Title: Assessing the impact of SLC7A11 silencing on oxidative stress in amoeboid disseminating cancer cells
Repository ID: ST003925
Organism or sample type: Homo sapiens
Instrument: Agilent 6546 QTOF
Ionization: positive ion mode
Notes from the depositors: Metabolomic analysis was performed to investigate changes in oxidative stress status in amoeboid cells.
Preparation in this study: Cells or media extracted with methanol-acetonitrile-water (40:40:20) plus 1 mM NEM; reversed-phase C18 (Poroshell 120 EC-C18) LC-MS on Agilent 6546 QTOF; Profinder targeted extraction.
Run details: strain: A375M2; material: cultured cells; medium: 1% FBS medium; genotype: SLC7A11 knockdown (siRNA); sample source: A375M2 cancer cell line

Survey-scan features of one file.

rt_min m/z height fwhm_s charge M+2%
2.99 122.924 5.1e3 6 - -
3.00 270.872 4.9e3 3 - -
3.02 328.852 1.8e4 6 - -
3.02 180.903 1.3e4 5 - -
3.02 396.838 9.0e3 5 - -
3.02 202.885 8.6e3 4 - -
3.04 288.859 1.6e4 5 - -
3.04 306.869 1.1e4 4 - -
3.04 244.870 8.6e3 4 - -
3.14 112.895 6.0e3 8 - -
3.17 169.985 6.3e3 7 - -
3.19 441.175 1.1e4 4 - -
3.19 180.903 9.5e3 14 - -
3.19 207.014 6.9e3 5 - -
3.19 338.049 5.5e3 4 - -
3.20 296.065 2.3e4 6 1 9
3.20 164.029 2.0e4 5 - -
3.20 515.210 1.1e4 4 - -
3.25 524.980 1.0e4 6 1 -
3.25 130.049 1.0e4 11 - -
3.25 169.058 8.0e3 10 - -
3.25 546.961 5.4e3 7 - -
3.25 453.922 5.3e3 6 - -
3.25 205.067 5.3e3 5 - -
3.27 333.964 2.4e4 6 - -
3.27 383.040 2.3e4 5 1 -
3.27 405.021 2.0e4 6 1 -
3.27 102.054 1.9e4 6 - -
3.27 170.042 1.7e4 6 - -
3.27 212.042 1.4e4 5 - -
3.27 355.945 1.1e4 8 - -
3.27 136.047 1.0e4 5 - -
3.27 596.038 1.0e4 5 - -
3.27 574.056 8.4e3 4 - -
3.27 186.016 8.2e3 4 - -
3.27 246.180 7.1e3 6 - -
3.27 229.979 7.0e3 8 - -
3.27 311.982 7.0e3 5 - -
3.27 234.024 6.2e3 6 - -
3.27 502.997 5.6e3 5 - -
3.27 715.997 4.9e3 5 - -
3.29 142.947 1.4e4 10 - -
3.29 250.092 1.3e4 6 - -
3.29 206.054 1.3e4 17 - -
3.30 399.143 1.2e4 8 1 7
3.30 271.964 9.4e3 9 - -
3.30 140.068 8.7e3 4 - -
3.32 674.032 2.4e4 6 1 8
3.32 426.990 1.5e4 7 1 -
3.32 793.989 8.4e3 6 1 -
3.34 630.067 1.6e4 6 1 -
3.34 119.060 1.4e4 7 - -
3.34 125.047 9.7e3 7 - -
3.34 204.086 6.5e3 7 - -
3.34 108.044 6.3e3 5 - -
3.34 109.075 4.8e3 6 - -
3.35 110.060 6.5e3 7 - -
3.35 163.124 6.0e3 7 - -
3.37 370.050 1.6e4 6 1 -
3.39 474.034 9.7e3 6 - -
3.39 214.070 6.6e3 5 - -
3.39 176.970 6.3e3 9 - -
3.39 197.043 6.1e3 5 - -
3.39 336.065 5.7e3 5 - -
3.39 244.078 5.5e3 5 - -
3.39 412.035 5.5e3 7 - -
3.39 685.162 5.4e3 3 - -
3.39 138.055 5.3e3 7 - -
3.39 256.080 5.1e3 5 - -
3.40 113.029 2.1e4 4 - -
3.40 348.068 1.3e4 5 1 -
3.40 310.112 7.7e3 6 - -
3.40 121.028 7.0e3 5 - -
3.40 671.922 6.4e3 8 - -
3.40 365.103 6.4e3 12 - -
3.40 892.291 6.0e3 6 - -
3.40 126.037 5.8e3 5 - -
3.40 530.035 5.7e3 8 - -
3.40 147.076 5.0e3 4 - -
3.42 158.960 1.9e4 9 - -
3.42 545.950 1.7e4 8 - -
3.42 129.065 1.6e4 4 - -
3.42 1036.974 9.5e3 5 1 -
3.42 883.049 7.8e3 5 - -
3.42 861.068 7.7e3 5 - -
3.42 280.898 7.4e3 5 - -
3.42 693.905 7.2e3 9 - -
3.42 252.143 5.2e3 4 - -
3.42 892.281 4.8e3 10 - -
3.44 1058.956 1.2e4 5 1 -
3.44 1080.940 1.0e4 5 - -
3.44 727.927 8.2e3 6 1 -
3.44 1102.921 7.2e3 5 - -
3.44 749.909 6.9e3 8 - -
3.44 416.911 6.1e3 8 - -
3.44 376.917 6.0e3 5 - -
3.44 771.891 5.8e3 10 - -
3.44 715.887 5.6e3 9 - -
3.44 302.879 5.5e3 12 - -
3.44 394.929 5.1e3 12 - -
3.44 705.945 5.0e3 5 - -
3.45 567.933 1.6e4 8 1 -
3.45 639.071 5.7e3 4 - -
3.45 653.885 5.0e3 6 - -
3.47 263.145 2.4e4 5 - -
3.47 115.050 1.7e4 6 - -
3.47 683.034 1.5e4 4 - -
3.47 661.052 1.2e4 4 - -
3.47 589.918 1.2e4 8 1 -
3.47 705.014 1.1e4 4 - -
3.47 611.901 7.0e3 8 - -
3.49 176.040 2.0e4 5 - -
3.49 170.032 2.0e4 5 - -
3.50 242.916 1.1e4 5 - -
3.50 730.235 8.6e3 7 1 -
3.52 568.182 1.6e4 6 1 -
3.52 493.980 1.1e4 6 - -
3.52 357.249 1.1e4 7 1 -
3.52 487.973 6.0e3 6 - -
3.52 296.952 5.3e3 7 - -
3.54 545.977 2.2e4 10 1 -
3.54 368.021 1.7e4 6 - -
3.54 524.055 1.6e4 4 - -
3.54 200.931 1.2e4 6 - -
3.54 324.058 1.1e4 5 - -
3.54 466.011 9.9e3 5 - -
3.54 141.065 9.9e3 5 - -
3.54 487.994 8.3e3 5 - -
3.54 100.112 8.0e3 5 - -
3.54 102.054 7.0e3 7 - -
3.54 314.963 6.8e3 5 - -
3.54 565.964 6.8e3 5 - -
3.54 766.035 6.8e3 6 - -
3.54 272.226 6.0e3 11 - -
3.54 155.117 5.9e3 9 - -
3.54 602.001 5.6e3 6 - -
3.54 766.058 5.6e3 4 - -
3.54 406.131 4.9e3 5 - -
3.55 155.081 2.2e4 7 1 -
3.55 152.056 1.8e4 6 - -
3.55 313.222 1.5e4 5 1 -
3.55 281.124 1.3e4 5 - -
3.55 110.071 1.3e4 5 - -
3.55 862.057 1.3e4 5 1 -
3.55 523.996 1.3e4 9 - -
3.55 250.092 1.3e4 6 - -
3.55 884.040 1.1e4 5 1 17
3.55 465.982 1.0e4 5 3 -
3.55 119.035 9.6e3 5 - -
3.55 170.117 9.3e3 4 - -
3.55 444.030 8.7e3 4 - -
3.55 167.092 8.1e3 5 - -
3.55 828.035 7.9e3 6 1 -
3.55 101.059 7.6e3 4 - -
3.55 100.075 7.4e3 6 - -
3.55 806.052 7.2e3 6 1 -
3.55 371.228 7.1e3 6 - -
3.55 702.067 7.0e3 5 - -
3.55 110.060 6.6e3 7 - -
3.55 130.086 6.4e3 5 - -
3.55 467.135 6.0e3 4 - -
3.55 361.179 5.8e3 4 - -
3.55 906.021 5.0e3 5 - -
3.57 150.054 2.1e4 6 - -
3.57 214.154 2.0e4 5 - -
3.57 252.170 1.3e4 6 - -
3.57 102.091 1.1e4 6 - -
3.57 150.077 1.0e4 6 - -
3.57 583.925 9.8e3 16 - -
3.57 158.117 9.4e3 6 - -
3.57 235.118 6.7e3 5 - -
3.57 141.138 6.6e3 5 - -
3.57 608.011 5.5e3 6 - -
3.57 605.910 5.2e3 14 - -
3.59 589.941 1.4e4 12 1 -
3.59 115.122 1.2e4 5 - -
3.59 561.943 9.3e3 10 1 -
3.59 294.141 8.0e3 7 - -
3.59 316.123 7.6e3 5 - -
3.59 611.923 7.1e3 12 - -
3.60 229.154 2.0e4 6 - -
3.60 314.206 1.5e4 6 1 -
3.60 122.059 9.4e3 9 - -
3.62 164.929 2.4e4 12 - -
3.62 248.148 1.1e4 7 - -
3.62 105.044 1.0e4 5 - -
3.62 362.874 7.4e3 17 - -
3.62 355.232 7.3e3 7 - -
3.62 330.201 7.3e3 6 - -
3.62 262.128 6.3e3 6 - -
3.62 178.992 5.9e3 10 - -
3.62 178.086 5.5e3 8 - -
3.62 384.856 5.1e3 12 - -
3.62 267.143 4.9e3 5 - -
3.64 123.067 1.5e4 6 - -
3.64 200.974 1.3e4 9 - -
3.64 107.072 8.6e3 6 - -
3.64 137.046 7.5e3 6 - -
3.64 162.049 6.7e3 15 - -
3.65 224.906 1.0e4 31 - -
3.65 446.082 7.2e3 8 - -
3.65 424.100 6.7e3 8 1 -
3.67 138.065 1.2e4 6 - -
3.67 156.076 6.0e3 7 - -
3.67 420.901 5.5e3 10 - -
3.69 241.078 1.5e4 8 - -
3.69 212.974 9.9e3 15 - -
3.69 241.117 9.7e3 9 1 -
3.69 158.153 9.2e3 7 - -
3.69 130.097 7.8e3 7 - -
3.69 219.097 7.3e3 7 - -
3.70 190.992 6.1e3 18 - -
3.70 166.062 5.9e3 28 - -
3.70 283.138 5.6e3 6 - -
3.74 363.091 2.4e4 7 1 -
3.74 259.112 7.0e3 27 - -
3.74 184.059 5.7e3 8 - -
3.75 124.999 1.9e4 25 - -
3.75 136.930 1.7e4 35 - -
3.75 385.073 1.5e4 9 1 -
3.75 264.898 1.3e4 28 - -
3.75 356.858 5.5e3 19 - -
3.79 334.875 5.3e3 31 - -
3.79 184.081 5.1e3 24 - -
3.80 202.924 1.9e4 36 - -
3.80 280.091 1.5e4 26 - -
3.80 440.860 1.2e4 33 - -
3.80 462.843 9.1e3 30 - -
3.82 220.018 1.7e4 26 - -
3.82 120.953 4.9e3 29 - -
3.84 242.000 1.5e4 14 1 -
3.84 418.878 1.1e4 31 - -
3.84 206.054 9.1e3 22 - -
3.84 331.996 7.2e3 14 - -
3.84 439.945 6.1e3 18 - -
3.85 203.052 9.2e3 24 - -
3.85 312.893 5.2e3 34 - -
3.85 417.963 4.9e3 7 - -
3.87 433.928 6.0e3 24 - -
3.89 455.909 4.9e3 21 - -
3.90 203.222 6.3e3 22 - -
3.90 102.943 5.9e3 32 - -
3.94 420.855 6.6e3 28 - -
3.94 221.018 6.3e3 29 - -
3.97 922.005 1.7e4 30 1 -
3.99 258.881 8.8e3 28 - -
3.99 246.934 8.2e3 19 - -
3.99 121.050 7.5e3 16 - -
3.99 109.991 6.2e3 14 - -
3.99 566.840 5.0e3 9 - -
4.00 218.889 9.3e3 27 - -
4.00 456.826 8.7e3 29 - -
4.00 252.143 5.1e3 14 - -
4.02 396.885 6.2e3 8 - -
4.04 198.940 1.5e4 23 - -
4.04 450.812 5.6e3 17 - -
4.05 434.844 1.4e4 24 - -
4.05 102.925 1.2e4 19 - -
4.05 236.909 5.9e3 43 - -
4.07 116.941 1.2e4 18 - -
4.07 428.828 1.1e4 18 - -
4.07 180.929 1.0e4 22 - -
4.09 374.892 1.0e4 12 - -
4.10 632.789 5.9e3 24 - -
4.12 368.874 1.3e4 7 - -
4.12 136.024 6.5e3 10 - -
4.12 396.873 5.9e3 9 - -
4.12 380.908 5.5e3 6 - -
4.12 402.890 5.1e3 7 - -
4.14 352.909 2.0e4 8 - -
4.14 182.963 6.2e3 12 - -
4.14 220.944 5.8e3 28 - -
4.14 138.974 4.9e3 7 - -
4.15 218.939 2.1e4 17 - -
4.15 411.946 1.1e4 25 - -
4.15 314.950 9.9e3 9 1 -
4.15 139.023 8.8e3 7 - -
4.15 167.018 8.4e3 6 - -
4.15 211.007 7.3e3 4 - -
4.15 292.957 6.1e3 7 - -
4.15 176.946 6.1e3 7 - -
4.17 389.964 2.2e4 7 1 -
4.17 241.079 1.7e4 5 - -
4.17 330.012 1.6e4 6 - -
4.17 192.997 1.4e4 6 - -
4.17 428.925 1.3e4 7 - -
4.17 331.013 1.2e4 5 - -
4.17 170.012 1.0e4 6 - -
4.17 396.895 9.6e3 86 - -
4.17 100.010 9.3e3 5 - -
4.17 111.007 8.7e3 4 - -
4.17 254.997 8.6e3 4 - -
4.17 434.941 7.4e3 6 - -
4.17 154.034 5.4e3 8 - -
4.17 451.006 5.2e3 8 - -
4.17 214.011 5.0e3 12 - -
4.17 373.987 4.9e3 9 - -
4.19 250.037 2.2e4 5 - -
4.19 105.000 1.9e4 5 - -
4.19 363.091 1.8e4 7 - -
4.19 118.086 1.8e4 5 - -
4.19 138.066 1.7e4 5 - -
4.19 204.031 1.6e4 5 - -
4.19 106.065 1.6e4 4 - -
4.19 423.007 1.5e4 4 - -
4.19 112.021 1.5e4 5 - -
4.19 272.159 1.4e4 5 - -
4.19 406.027 1.4e4 5 - -
4.19 272.019 1.3e4 5 - -
4.19 248.031 1.2e4 5 - -
4.19 158.153 1.1e4 5 - -
4.19 341.109 1.1e4 5 - -
4.19 407.030 1.1e4 4 - -
4.19 140.016 1.0e4 5 - -
4.19 230.989 9.6e3 5 - -
4.19 209.127 9.2e3 6 - -
4.19 128.033 9.2e3 5 - -
4.19 123.067 8.7e3 4 - -
4.19 110.071 7.6e3 6 - -
4.19 158.026 7.4e3 4 - -
4.19 258.979 7.2e3 6 - -
4.19 139.002 6.7e3 5 - -
4.19 229.154 6.6e3 5 - -
4.19 389.048 5.6e3 7 - -
4.19 108.044 5.6e3 5 - -
4.19 313.063 5.6e3 4 - -
4.19 105.044 5.6e3 5 - -
4.19 144.101 5.1e3 4 - -
4.19 116.034 4.9e3 5 - -
4.20 405.025 1.5e4 7 - -
4.20 492.976 1.2e4 11 1 -
4.20 464.063 1.1e4 5 - -
4.20 465.065 8.8e3 5 - -
4.20 509.039 8.0e3 5 - -
4.20 407.042 7.5e3 4 - -
4.20 124.990 6.0e3 5 - -
4.20 503.023 5.5e3 5 - -
4.22 284.007 2.3e4 5 - -
4.22 486.960 2.1e4 9 1 -
4.22 523.110 1.7e4 6 1 21
4.22 241.117 1.7e4 6 - -
4.22 449.010 1.5e4 8 - -
4.22 539.077 1.5e4 5 - -
4.22 402.080 1.3e4 5 - -
4.22 311.006 1.2e4 8 - -
4.22 567.075 1.1e4 7 - -
4.22 545.093 1.1e4 6 - -
4.22 235.074 1.0e4 6 - -
4.22 501.129 8.3e3 6 - -
4.22 183.112 7.4e3 8 - -
4.22 561.059 7.3e3 6 - -
4.22 283.139 7.0e3 6 - -
4.22 508.943 6.8e3 10 - -
4.22 773.173 6.4e3 5 - -
4.22 283.212 6.1e3 7 - -
4.22 699.074 5.9e3 6 - -
4.22 743.035 5.9e3 5 - -
4.22 116.070 5.8e3 11 - -
4.22 160.981 5.7e3 11 - -
4.22 214.001 5.2e3 10 - -
4.22 304.987 5.2e3 12 - -
4.22 646.958 5.1e3 9 - -
4.22 721.057 5.1e3 5 - -
4.22 268.029 5.0e3 4 - -
4.22 795.154 4.8e3 4 - -
4.24 418.057 2.2e4 5 - -
4.24 470.994 1.6e4 10 - -
4.24 167.996 1.5e4 6 - -
4.24 140.001 1.2e4 6 - -
4.24 257.056 1.1e4 5 - -
4.24 121.991 1.0e4 5 - -
4.24 453.317 9.5e3 10 - -
4.24 715.039 8.8e3 8 - -
4.24 209.058 8.0e3 9 - -
4.24 450.992 7.9e3 10 - -
4.24 213.068 6.5e3 11 - -
4.24 514.957 6.5e3 10 - -
4.24 173.091 6.2e3 10 - -
4.24 737.018 6.0e3 6 - -
4.24 224.040 5.7e3 4 - -
4.24 365.941 5.7e3 4 - -
4.25 127.086 1.1e4 8 - -
4.25 489.094 9.0e3 7 - -
4.25 640.942 8.7e3 10 - -
4.25 662.922 7.5e3 9 - -
4.25 514.960 7.1e3 9 - -
4.25 327.982 6.3e3 6 - -
4.25 181.097 6.1e3 13 - -
4.25 427.031 6.1e3 10 - -
4.25 125.070 6.0e3 10 - -
4.25 678.886 5.3e3 9 - -
4.25 178.016 5.2e3 10 - -
4.25 684.903 5.0e3 12 - -
4.27 414.996 2.3e4 10 1 -
4.27 215.102 1.5e4 11 - -
4.27 153.102 1.1e4 11 - -
4.27 239.034 1.0e4 10 - -
4.27 259.073 8.0e3 8 - -
4.27 502.926 7.9e3 10 1 -
4.27 451.148 7.4e3 7 - -
